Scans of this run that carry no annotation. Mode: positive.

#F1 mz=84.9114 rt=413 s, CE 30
mz 84.9115 rel 999

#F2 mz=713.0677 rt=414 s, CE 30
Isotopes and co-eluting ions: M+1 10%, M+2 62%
mz 88.0636 rel 281
mz 177.0439 rel 889
mz 179.0413 rel 924
mz 283.0523 rel 298
mz 285.0468 rel 970
mz 287.0463 rel 284
mz 338.0509 rel 999
mz 340.0482 rel 738

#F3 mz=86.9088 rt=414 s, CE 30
mz 70.0653 rel 54
mz 83.0243 rel 8
mz 86.9088 rel 999

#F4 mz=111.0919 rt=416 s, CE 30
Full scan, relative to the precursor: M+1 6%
mz 70.0653 rel 204
mz 111.0919 rel 999

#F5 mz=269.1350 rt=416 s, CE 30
mz 74.0967 rel 732
mz 80.9480 rel 999
mz 87.2252 rel 631
mz 127.5685 rel 728
mz 141.1020 rel 540

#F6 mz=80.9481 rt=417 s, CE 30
mz 69.9139 rel 235
mz 80.9482 rel 999

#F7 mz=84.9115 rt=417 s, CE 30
mz 84.9114 rel 999

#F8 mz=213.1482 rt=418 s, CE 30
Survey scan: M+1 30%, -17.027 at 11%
mz 141.0009 rel 61
mz 150.0857 rel 103
mz 151.0919 rel 388
mz 151.1245 rel 65
mz 152.0980 rel 166
mz 166.1359 rel 48
mz 167.1421 rel 45
mz 194.1089 rel 278
mz 195.1151 rel 999
mz 196.1212 rel 417

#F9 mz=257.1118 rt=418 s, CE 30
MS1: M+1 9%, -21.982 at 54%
mz 92.0545 rel 7
mz 118.9939 rel 29
mz 129.0655 rel 10
mz 257.1119 rel 999

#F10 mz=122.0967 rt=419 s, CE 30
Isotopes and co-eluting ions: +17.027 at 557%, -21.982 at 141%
mz 94.0656 rel 12
mz 122.0968 rel 999

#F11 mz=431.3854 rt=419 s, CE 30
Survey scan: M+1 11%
mz 72.5976 rel 897
mz 89.4525 rel 946
mz 321.6487 rel 999

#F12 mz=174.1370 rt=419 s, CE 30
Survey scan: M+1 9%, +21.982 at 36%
mz 127.1251 rel 166
mz 128.1312 rel 999
mz 174.1372 rel 95

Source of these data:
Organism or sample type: Homo sapiens
Mass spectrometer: Thermo Q Exactive Plus Orbitrap
Time: time point 1
Method: HILIC, positive mode
Material: jejunum lumen supernatant
Sample: factor: Time point 1
Project: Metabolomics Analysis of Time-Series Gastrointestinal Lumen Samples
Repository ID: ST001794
